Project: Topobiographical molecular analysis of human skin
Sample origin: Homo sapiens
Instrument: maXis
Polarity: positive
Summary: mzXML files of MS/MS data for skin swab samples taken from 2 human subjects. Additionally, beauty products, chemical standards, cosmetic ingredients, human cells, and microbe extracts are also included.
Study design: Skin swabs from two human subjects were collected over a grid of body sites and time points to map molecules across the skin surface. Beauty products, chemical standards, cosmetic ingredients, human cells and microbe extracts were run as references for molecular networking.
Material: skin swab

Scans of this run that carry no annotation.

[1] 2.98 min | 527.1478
strong (>30%): 181.048 343.100
medium (5-30%): 109.026 140.047 153.054 185.081 199.059 267.162 337.101 365.139

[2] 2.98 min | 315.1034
strong (>30%): 149.058
medium (5-30%): 105.032 106.017 133.062 150.057 169.125 211.077 263.075 303.194 305.098

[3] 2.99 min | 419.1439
strong (>30%): 149.024 167.069 190.062 205.084 235.095
medium (5-30%): 145.063 172.114 173.056 206.089 217.083

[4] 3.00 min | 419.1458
strong (>30%): 190.063 205.085 217.084 235.095 247.094
medium (5-30%): 116.051 145.063 167.068 173.056 383.144

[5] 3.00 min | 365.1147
strong (>30%): 99.080 113.987 148.048 177.087 236.999 243.096 249.138 305.181 315.107 319.119

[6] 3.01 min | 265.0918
strong (>30%): 145.064 173.058 205.085 209.113 217.083 235.100 263.122
medium (5-30%): 95.085 190.060 203.071

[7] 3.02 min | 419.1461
strong (>30%): 173.059 205.083 217.084
medium (5-30%): 145.064 167.069 190.061 206.087 235.093 330.108 383.149

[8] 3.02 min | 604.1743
strong (>30%): 174.063 245.070 263.076 265.142 291.115 365.141 366.136 401.154 415.154 510.194

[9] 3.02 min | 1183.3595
strong (>30%): 603.202 604.208
medium (5-30%): 205.086 206.085 401.164 425.110 441.149 588.173 599.251 612.219

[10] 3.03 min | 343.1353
strong (>30%): 163.074
medium (5-30%): 105.031 137.056 144.996 164.076 177.089 181.049 207.180 267.159 293.217

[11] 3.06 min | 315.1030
strong (>30%): 149.058
medium (5-30%): 105.031 107.047 133.064 150.059 150.077 163.076 171.075 215.045 259.165

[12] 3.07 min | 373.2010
strong (>30%): 193.156 211.167
medium (5-30%): 107.084 119.085 133.099 135.116 138.098 151.111 175.146 212.173

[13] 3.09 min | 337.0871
strong (>30%): 151.074 191.139 219.040 239.229 257.235 296.298 305.174 335.144 335.183
medium (5-30%): 203.127

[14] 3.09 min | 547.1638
strong (>30%): 337.102
medium (5-30%): 181.047 185.081 233.075 305.129 325.091 336.007 338.105 339.111 343.104

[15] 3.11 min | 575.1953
strong (>30%): 365.135
medium (5-30%): 151.033 233.077 245.046 331.116 337.100 364.044 366.137 470.073 495.318

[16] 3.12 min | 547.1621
strong (>30%): 337.102
medium (5-30%): 181.048 182.052 199.061 200.065 233.074 338.105 339.106 545.179
weak (<5%): 271.149

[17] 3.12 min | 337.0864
strong (>30%): 303.300 335.181
medium (5-30%): 133.103 203.105 215.026 219.085 234.122 238.047 293.166 321.173

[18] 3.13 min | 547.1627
strong (>30%): 337.103
medium (5-30%): 154.060 181.048 185.081 233.075 338.108 339.106 365.134
weak (<5%): 153.058 182.051

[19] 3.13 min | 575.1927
strong (>30%): 365.135
medium (5-30%): 233.076 261.103 366.135 381.048
weak (<5%): 127.076 234.086 248.165 303.049 402.133

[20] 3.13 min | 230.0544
strong (>30%): 105.032 149.058 211.096
medium (5-30%): 121.102 149.084 150.062 186.954 212.099 214.145 215.019

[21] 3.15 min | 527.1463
strong (>30%): 181.048
medium (5-30%): 125.063 153.053 182.053 185.078 215.021 325.087 343.096 397.101 525.192

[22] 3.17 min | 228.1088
strong (>30%): 149.058
medium (5-30%): 105.032 150.063
weak (<5%): 106.040 117.005 123.043 135.083 174.047 211.091 215.016

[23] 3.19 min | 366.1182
strong (>30%): 173.987 243.095 251.126 273.182 278.134 283.146 286.054 286.291 308.985 315.202

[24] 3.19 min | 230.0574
strong (>30%): 149.058 211.094
medium (5-30%): 105.032 106.036 150.061 186.957 212.099 213.103
weak (<5%): 100.958 210.158

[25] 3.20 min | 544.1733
strong (>30%): 181.048 337.103 343.101
medium (5-30%): 149.058 153.053 182.052 185.080 199.057 233.076 338.105

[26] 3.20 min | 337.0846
strong (>30%): 105.032 197.011 198.871 203.144 230.068 257.246 267.046 295.050 303.296 335.189

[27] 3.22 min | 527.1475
strong (>30%): 181.048 185.079
medium (5-30%): 153.053 182.052 199.057 325.089 343.102 344.099
weak (<5%): 125.057 154.057

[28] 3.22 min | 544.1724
strong (>30%): 181.048 337.103
medium (5-30%): 149.057 150.063 153.048 185.078 199.060 233.078 338.106 343.099

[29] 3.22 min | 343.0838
strong (>30%): 163.074
medium (5-30%): 105.032 137.057 164.076 181.047 199.056 285.063 325.087 341.265
weak (<5%): 236.085

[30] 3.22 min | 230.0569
strong (>30%): 149.058 211.094
medium (5-30%): 105.032 106.035 150.061 212.098
weak (<5%): 179.001 197.007 207.052 215.020

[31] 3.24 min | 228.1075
strong (>30%): 149.058
medium (5-30%): 105.032 150.062 151.063
weak (<5%): 153.090 173.135 186.952 191.107 193.126 209.150

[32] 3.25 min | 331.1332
strong (>30%): 149.059
medium (5-30%): 105.032 107.084 150.063 151.072 189.088 287.135
weak (<5%): 120.084 143.976 181.064

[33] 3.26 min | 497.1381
strong (>30%): 151.037 313.089
medium (5-30%): 125.058 152.043 169.048 185.077 233.080 295.080 314.098 337.102

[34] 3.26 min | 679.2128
strong (>30%): 337.103 365.135
medium (5-30%): 149.058 337.193 338.108 366.137 367.205
weak (<5%): 132.957 334.207 344.161

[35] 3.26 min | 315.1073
strong (>30%): 105.032 149.058
medium (5-30%): 123.118 150.062 177.084 247.173 270.118 279.133 295.078 299.169

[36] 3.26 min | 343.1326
strong (>30%): 105.032 163.074
medium (5-30%): 97.063 133.060 147.074 164.077 174.136 183.103 283.009 285.056

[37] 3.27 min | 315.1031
strong (>30%): 149.058
medium (5-30%): 105.031 106.035 150.064 225.085 279.136
weak (<5%): 181.067 261.144 281.166 283.156

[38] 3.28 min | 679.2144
strong (>30%): 337.104 365.135
medium (5-30%): 328.210 335.179 337.198 338.106 365.186 366.137 367.197 395.099

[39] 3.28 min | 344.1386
strong (>30%): 163.073
medium (5-30%): 105.032 121.065 164.077 311.187
weak (<5%): 129.080 151.110 162.066 300.090 308.905

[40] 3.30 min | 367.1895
strong (>30%): 365.135
medium (5-30%): 251.126 309.165 365.182
weak (<5%): 99.044 127.076 152.018 161.134 247.085 364.203

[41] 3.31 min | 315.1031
strong (>30%): 105.032 149.058
medium (5-30%): 107.047 115.049 133.067 150.062 163.077 225.102 279.138 313.161

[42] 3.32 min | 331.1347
strong (>30%): 149.058
medium (5-30%): 105.032 122.033 150.062 151.072 197.059 255.102 277.181 285.111 287.125

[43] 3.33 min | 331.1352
strong (>30%): 105.032 149.058
medium (5-30%): 137.058 150.062 151.073 175.074 189.091 213.109
weak (<5%): 195.081 287.126

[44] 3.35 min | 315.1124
strong (>30%): 105.032 149.058 279.136
medium (5-30%): 150.061 211.074 225.088 226.089 249.146 277.140 313.160

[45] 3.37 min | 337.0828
strong (>30%): 335.182
medium (5-30%): 142.126 145.061 182.126 201.095 215.043 289.281 321.310 334.199 335.145

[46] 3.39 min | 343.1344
strong (>30%): 105.032 163.074
medium (5-30%): 106.034 125.018 149.098 164.076 236.082 251.240 297.190 311.177

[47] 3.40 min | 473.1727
strong (>30%): 172.113
medium (5-30%): 95.084 105.038 107.088 116.054 134.922 233.078 237.137 249.143 304.140

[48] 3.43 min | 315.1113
strong (>30%): 105.034 149.057
medium (5-30%): 121.060 150.061 155.104 164.065 169.058 232.985 248.162 297.101

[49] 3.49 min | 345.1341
strong (>30%): 163.073
medium (5-30%): 105.032 106.035 121.062 164.076 213.127 239.141
weak (<5%): 182.008 193.093 247.095

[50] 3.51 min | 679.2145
strong (>30%): 337.103 365.135
medium (5-30%): 291.151 338.110 339.108 353.205 366.140 367.146 523.983 658.389

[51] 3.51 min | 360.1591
strong (>30%): 163.073
medium (5-30%): 105.032 116.052 164.078
weak (<5%): 106.036 207.143 219.144 294.049 323.184 341.133

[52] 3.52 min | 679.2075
strong (>30%): 337.103 365.135
medium (5-30%): 106.035 290.189 335.187 338.106 365.189 366.139 367.131 367.137

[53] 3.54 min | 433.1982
strong (>30%): 107.047 307.166
medium (5-30%): 115.051 131.050 133.061 187.109 255.142 308.171 361.180 379.195

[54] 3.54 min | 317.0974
strong (>30%): 105.033 149.058
medium (5-30%): 106.034 107.049 125.094 150.061 205.039 232.128 258.065 315.219

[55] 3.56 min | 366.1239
strong (>30%): 116.051 117.997 149.104 178.054 217.088 243.096 245.152 293.204 296.741 357.120

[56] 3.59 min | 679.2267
strong (>30%): 337.105 365.133 366.136
medium (5-30%): 338.106 363.175 679.235
weak (<5%): 159.096 301.117 353.082 391.071

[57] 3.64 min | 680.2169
strong (>30%): 337.103 365.134
medium (5-30%): 217.077 335.182 338.108 341.177 365.192 366.137 367.210 467.774

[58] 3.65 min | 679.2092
strong (>30%): 337.104 365.133
medium (5-30%): 190.072 285.107 338.106 338.933 339.117 366.139 428.079 573.339

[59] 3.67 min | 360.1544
strong (>30%): 163.074
medium (5-30%): 105.033 116.053 164.076
weak (<5%): 99.086 159.119 252.076 263.171 325.196 358.252

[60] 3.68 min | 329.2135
strong (>30%): 105.032 149.058
medium (5-30%): 113.057 209.120 267.152 275.237 279.194 285.276 286.282 295.187

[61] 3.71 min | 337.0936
strong (>30%): 335.183
medium (5-30%): 95.084 123.037 135.081 151.064 237.217 283.270 321.313 335.142 335.226

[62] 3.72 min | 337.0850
strong (>30%): 335.179
medium (5-30%): 145.102 227.252 233.116 237.103 273.100 279.070 303.300 321.160 329.119

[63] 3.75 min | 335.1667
strong (>30%): 105.031 149.058 150.063 151.061
medium (5-30%): 123.041 183.097 261.105 267.070 290.073 328.978

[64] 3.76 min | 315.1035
strong (>30%): 105.033 149.059
medium (5-30%): 150.061 168.998 177.096 197.120 200.163 237.103 252.165 295.190

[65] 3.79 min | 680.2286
strong (>30%): 337.103 365.133
medium (5-30%): 181.086 290.107 335.183 338.108 339.110 366.139 367.142 544.509

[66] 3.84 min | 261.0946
strong (>30%): 97.063 123.015 149.058 160.121 163.076 192.163 200.070 211.177 226.911 240.119

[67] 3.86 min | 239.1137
strong (>30%): 105.033 163.073
medium (5-30%): 106.038 113.093 121.102 129.077 156.994 164.078 192.037 207.128

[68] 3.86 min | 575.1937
strong (>30%): 337.103 338.106
medium (5-30%): 109.062 261.108 263.071 335.176 365.131 515.200 529.994 538.352

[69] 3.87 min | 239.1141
strong (>30%): 105.032 163.075 164.077
medium (5-30%): 106.035 121.063 123.041 134.094 173.092 221.153
weak (<5%): 107.086

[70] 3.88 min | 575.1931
strong (>30%): 337.103
medium (5-30%): 261.110 262.111 333.204 338.107 365.131 366.134 519.317 573.298
weak (<5%): 161.065

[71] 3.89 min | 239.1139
strong (>30%): 105.032 163.074
medium (5-30%): 121.063 147.079 164.077
weak (<5%): 104.991 106.036 107.081 173.092 235.078

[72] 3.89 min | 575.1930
strong (>30%): 261.108 337.103
medium (5-30%): 144.102 233.073 241.140 262.115 263.123 338.106 365.138 470.250

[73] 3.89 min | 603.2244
strong (>30%): 365.133
medium (5-30%): 91.054 149.095 189.094 261.105 282.050 304.175 337.091 365.225 366.137

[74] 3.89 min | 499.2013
strong (>30%): 261.109
medium (5-30%): 105.030 117.000 117.071 241.157 262.112 343.240 397.228 455.968 463.291

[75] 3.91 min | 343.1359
strong (>30%): 105.032 163.074
medium (5-30%): 105.068 106.035 164.079 168.108 181.115 249.184 258.062 309.197

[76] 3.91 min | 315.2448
strong (>30%): 149.058 212.201
medium (5-30%): 96.089 105.032 106.035 149.034 150.064 172.117 207.074 265.010

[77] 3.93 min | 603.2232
strong (>30%): 365.134
medium (5-30%): 261.108 366.137 366.174 367.142 367.174
weak (<5%): 262.110 329.191 495.730 595.661

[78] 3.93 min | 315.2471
strong (>30%): 149.058 212.200
medium (5-30%): 105.032 106.038 150.063 204.050 213.202 279.186 295.233 299.216

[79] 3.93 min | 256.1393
strong (>30%): 105.031 163.074
medium (5-30%): 164.077
weak (<5%): 109.105 117.091 133.053 159.104 165.083 190.069 209.064

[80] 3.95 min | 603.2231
strong (>30%): 365.134
medium (5-30%): 261.108 262.108 337.098 366.139
weak (<5%): 108.090 149.101 163.073 367.138 475.941

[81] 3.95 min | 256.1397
strong (>30%): 163.074
medium (5-30%): 105.032 164.077
weak (<5%): 106.035 162.911 165.082 201.163 229.078 239.123 240.127

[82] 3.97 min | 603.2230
strong (>30%): 365.134
medium (5-30%): 261.107 366.135 367.144
weak (<5%): 117.069 131.002 151.074 163.078 262.118 291.175

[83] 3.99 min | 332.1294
strong (>30%): 149.058
medium (5-30%): 105.032 106.034 150.061 295.187
weak (<5%): 115.052 118.110 208.203 238.090 280.300

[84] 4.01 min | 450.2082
strong (>30%): 433.204
medium (5-30%): 111.044 113.056 155.069 203.060 227.130 245.139 335.188 413.216 434.210

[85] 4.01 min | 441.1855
strong (>30%): 107.082 108.086 227.129 261.113 271.083 293.153 376.686 405.225 405.305 439.225

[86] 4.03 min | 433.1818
strong (>30%): 155.068 227.126 228.126 231.118 245.136 261.108 377.249 383.199 401.219 413.214

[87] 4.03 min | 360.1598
strong (>30%): 105.032 163.073
medium (5-30%): 106.035 116.052 164.078
weak (<5%): 97.097 191.010 207.094 215.092 241.205

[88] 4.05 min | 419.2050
strong (>30%): 213.110 227.127 245.136 401.214
medium (5-30%): 116.051 172.111 217.140 231.122 383.205 402.220

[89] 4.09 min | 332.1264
strong (>30%): 105.033 149.059
medium (5-30%): 106.036 150.062 295.180
weak (<5%): 145.063 151.071 158.010 247.079 312.114

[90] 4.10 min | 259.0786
strong (>30%): 139.073 158.100 163.071 164.076 181.153 199.167 200.171 207.131 225.141 257.250

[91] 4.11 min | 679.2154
strong (>30%): 337.100 365.134 366.136
medium (5-30%): 337.152 349.211 353.224 367.139 412.441 480.550 550.828

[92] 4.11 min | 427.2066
strong (>30%): 164.052 183.147 189.111 273.100 332.166 365.139 369.195 378.169 425.215 425.244

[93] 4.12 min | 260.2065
strong (>30%): 99.080 133.099 139.071 153.071 174.134 185.016 199.167 225.144 235.048 249.108

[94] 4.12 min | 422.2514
strong (>30%): 387.236
medium (5-30%): 116.051 172.112 217.145 227.125 245.137 295.199 365.142 369.225 388.241

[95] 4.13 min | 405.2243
strong (>30%): 245.138 387.235
medium (5-30%): 227.126 239.143 241.158 369.222 388.239 389.235 403.243 405.222

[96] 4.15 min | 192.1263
strong (>30%): 119.047 167.975
medium (5-30%): 91.055 93.055 99.988 105.030 120.051 155.097 166.039 166.057

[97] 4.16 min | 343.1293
strong (>30%): 105.033 163.074
medium (5-30%): 106.035 116.042 125.059 125.134 164.077 211.132 215.089 296.135

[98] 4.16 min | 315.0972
strong (>30%): 105.033 149.058
medium (5-30%): 150.062 179.061 208.114 221.043 238.222 257.060 295.219
weak (<5%): 95.085

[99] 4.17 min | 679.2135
strong (>30%): 337.101 365.133
medium (5-30%): 163.071 338.109 338.666 366.136 455.518 518.232 571.721 663.459

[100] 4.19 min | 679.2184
strong (>30%): 337.102 365.134
medium (5-30%): 163.073 164.116 209.093 261.111 338.106 366.137 367.142 574.415
